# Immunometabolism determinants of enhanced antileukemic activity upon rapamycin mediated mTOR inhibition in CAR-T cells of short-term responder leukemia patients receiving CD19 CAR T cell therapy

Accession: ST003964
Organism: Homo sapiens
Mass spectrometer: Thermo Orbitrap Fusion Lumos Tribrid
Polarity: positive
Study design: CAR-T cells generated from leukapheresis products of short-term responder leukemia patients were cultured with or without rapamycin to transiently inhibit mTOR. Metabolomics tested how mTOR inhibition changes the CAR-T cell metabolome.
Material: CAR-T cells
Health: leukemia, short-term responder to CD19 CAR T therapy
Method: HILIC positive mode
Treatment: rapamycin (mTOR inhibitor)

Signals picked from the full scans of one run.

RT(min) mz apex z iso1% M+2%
1.89 256.2636 1.4e5 - - -
1.89 786.5045 1.2e5 - - -
1.89 785.4995 1.2e5 - - -
1.89 218.2116 1.1e5 - - -
1.90 81.0447 6.6e5 - - -
1.90 179.0353 3.4e5 - - -
1.90 208.9986 2.5e5 - - -
1.90 261.1310 1.3e5 - - -
1.90 254.1751 1.2e5 - - -
1.91 239.1490 8.0e5 1 17 -
1.91 211.9932 3.7e5 - - -
1.92 256.1756 2.3e5 - - -
1.92 230.2480 2.2e5 - - -
1.92 138.0661 1.2e5 - - -
1.92 487.0142 1.2e5 - - -
1.93 139.1230 8.2e5 - - -
1.93 210.0091 4.2e5 - - -
1.93 144.9850 4.0e5 - - -
1.93 200.1453 1.6e5 - - -
1.94 247.0939 3.7e5 - - -
1.94 650.6445 1.5e5 - - -
1.94 310.9185 1.3e5 - - -
1.95 81.0447 7.1e5 - - -
1.95 446.2955 1.2e5 - - -
1.96 254.0242 1.7e5 - - -
1.96 146.9881 1.3e5 - - -
1.96 123.0916 1.3e5 - - -
1.96 416.2148 1.2e5 - - -
1.97 610.1837 1.2e5 - - -
1.97 126.9719 1.2e5 - - -
1.98 146.9833 1.6e5 - - -
1.99 105.9535 8.2e5 - - -
1.99 97.0760 6.3e5 - - -
1.99 266.9251 4.2e5 - - -
1.99 162.0087 3.8e5 - - -
1.99 147.9772 2.6e5 - - -
1.99 181.0334 1.7e5 - - -
1.99 164.0068 1.6e5 - - -
1.99 131.9617 1.5e5 - - -
2.00 300.2019 3.8e5 - - -
2.00 283.1753 3.1e5 - - -
2.01 212.1645 3.6e5 - - -
2.01 230.1752 2.1e5 - - -
2.01 453.3689 1.6e5 - - -
2.02 812.6951 6.5e5 - - -
2.02 100.0757 6.4e5 - - -
2.02 211.9973 1.3e5 - - -
2.03 630.6183 4.1e5 1 49 -
2.03 794.6840 2.2e5 1 51 -
2.04 810.6807 1.2e6 1 50 -
2.04 792.6702 4.4e5 1 40 -
2.04 632.6325 2.1e5 - - -
2.05 604.6019 1.2e5 - - -
2.05 784.6644 4.1e5 1 38 -
2.05 766.6541 1.7e5 - - -
2.05 808.6640 1.2e5 - - -
2.05 832.6629 1.1e5 - - -
2.06 81.0447 7.0e5 - - -
2.06 794.5676 1.2e5 - - -
2.06 648.6282 1.1e5 - - -
2.07 100.0757 7.5e5 - - -
2.07 148.0968 6.9e5 - - -
2.07 344.2277 3.6e5 - - -
2.07 254.2479 2.2e5 - - -
2.07 327.2013 1.8e5 - - -
2.07 214.9875 1.4e5 - - -
2.08 168.1019 1.2e5 - - -
2.08 372.3470 1.1e5 - - -
2.09 144.9884 3.0e5 - - -
2.09 187.9569 1.6e5 - - -
2.09 144.9908 1.2e5 - - -
2.10 271.0143 7.3e5 - - -
2.10 702.5866 3.6e5 - - -
2.10 104.9923 2.6e5 - - -
2.11 540.5347 3.0e5 1 30 -
2.12 170.1287 6.2e5 - - -
2.12 321.3153 1.2e5 - - -
2.12 766.5362 1.1e5 - - -
2.13 135.0804 2.4e5 - - -
2.14 139.1230 8.6e5 1 11 -
2.14 81.0447 6.7e5 - - -
2.14 299.1491 3.2e5 - - -
2.14 321.1310 1.9e5 - - -
2.14 316.1754 1.3e5 - - -
2.14 728.6027 1.2e5 - - -
2.15 121.9661 1.3e6 - - -
2.15 90.0550 2.2e5 - - -
2.15 150.0549 1.8e5 - - -
2.16 388.2540 3.6e5 - - -
2.16 165.0757 1.4e5 - - -
2.17 81.0447 7.1e5 - - -
2.17 168.0655 3.4e5 - - -
2.18 316.3211 3.7e5 - - -
2.19 502.4980 1.4e5 - - -
2.20 520.5087 1.0e6 1 42 10
2.20 264.2686 2.5e5 - - -
2.20 722.5536 1.5e5 1 72 -
2.21 682.5612 1.1e6 1 51 16
2.21 152.0899 1.4e5 - - -
2.22 733.5566 1.3e5 - - -
2.22 350.1814 1.2e5 - - -
2.23 432.2803 2.6e5 - - -
2.24 184.1081 1.1e5 - - -
2.25 102.1307 4.8e5 - - -
2.25 280.1907 1.2e5 - - -
2.26 288.2899 7.9e5 1 20 -
2.26 198.1489 2.6e5 - - -
2.27 212.9914 1.5e5 - - -
2.28 121.0841 2.5e5 - - -
2.28 101.0598 1.5e5 - - -
2.28 675.5431 1.3e5 - - -
2.29 776.2313 1.2e5 - - -
2.30 102.1310 4.8e5 - - -
2.31 121.9661 1.1e6 - - -
2.33 400.3786 1.2e5 - - -
2.33 378.2122 1.2e5 - - -
2.34 227.0094 1.5e5 - - -
2.34 476.3056 1.4e5 - - -
2.34 237.1123 1.2e5 - - -
2.35 330.2640 2.3e5 - - -
2.36 157.0608 1.5e5 - - -
2.36 205.1700 1.2e5 - - -
2.37 81.0447 7.2e5 - - -
2.38 79.0212 1.2e6 - - -
2.38 100.0757 6.9e5 - - -
2.38 139.9879 1.3e5 - - -
2.39 121.9661 1.2e6 - - -
2.39 169.9659 1.7e5 - - -
2.40 805.5479 1.9e5 - - -
2.41 178.2874 1.8e5 - - -
2.41 270.2792 1.2e5 - - -
2.42 144.9886 4.1e5 - - -
2.42 139.0754 1.5e5 - - -
2.43 97.0760 7.2e5 - - -
2.44 180.1020 1.5e5 - - -
2.44 380.2278 1.2e5 - - -
2.45 103.9553 1.3e6 - - -
2.45 144.9886 3.7e5 - - -
2.45 421.2716 1.2e5 - - -
2.45 98.9842 1.2e5 - - -
2.47 438.2978 1.7e5 - - -
2.47 231.1241 1.2e5 - - -
2.48 102.1346 1.4e5 - - -
2.50 531.4076 2.0e5 - - -
2.50 214.1417 2.0e5 - - -
2.50 224.1283 1.5e5 - - -
2.50 794.5684 1.2e5 - - -
2.50 655.5648 1.2e5 - - -
2.50 426.3942 1.2e5 - - -
2.50 438.9894 1.2e5 - - -
2.51 81.0447 7.0e5 - - -
2.52 102.1312 5.9e5 - - -
2.52 98.0964 1.3e5 - - -
2.53 139.1230 9.6e5 - - -
2.54 253.0206 1.0e6 - - -
2.54 79.0212 8.8e5 - - -
2.54 266.2115 1.4e5 - - -
2.54 126.0662 1.3e5 - - -
2.55 174.1489 1.5e6 1 11 -
2.55 100.0757 7.1e5 - - -
2.55 163.1230 3.7e5 - - -
2.55 807.5631 2.3e5 - - -
2.55 554.1755 2.1e5 - - -
2.55 809.5823 1.7e5 - - -
2.55 270.1449 1.4e5 - - -
2.56 104.9923 4.1e5 - - -
2.56 186.9941 2.6e5 - - -
2.56 504.0408 1.3e5 - - -
2.57 110.0212 1.2e5 - - -
2.57 102.1236 2.2e5 - - -
2.58 94.0651 1.1e5 - - -
2.60 121.9662 1.5e6 - - -
2.60 81.0447 7.0e5 - - -
2.60 701.5591 1.4e5 - - -
2.61 97.0760 6.6e5 - - -
2.61 123.9643 5.3e5 - - -
2.61 274.1651 1.2e5 - - -
2.63 408.2229 1.2e5 - - -
2.64 121.9661 1.3e6 - - -
2.64 95.0604 4.5e5 - - -
2.64 253.1911 1.3e5 - - -
2.64 487.0141 1.2e5 - - -
2.65 152.0706 7.1e5 - - -
2.65 757.5485 1.2e5 - - -
2.67 783.5657 2.4e5 - - -
2.68 298.0971 1.2e6 - - -
2.69 81.0447 7.3e5 - - -
2.69 103.1339 1.3e5 - - -
2.69 218.1541 1.2e5 - - -
2.70 631.5650 1.4e5 - - -
2.71 102.1313 4.0e5 - - -
2.71 159.1128 3.0e5 - - -
2.71 270.2428 1.4e5 - - -
2.72 121.9661 1.5e6 - - -
2.72 103.9553 1.5e6 - - -
2.72 97.0760 6.4e5 - - -
2.72 185.9587 3.2e5 - - -
2.72 124.0757 2.4e5 - - -
2.72 134.0600 2.0e5 - - -
2.72 146.0601 1.7e5 - - -
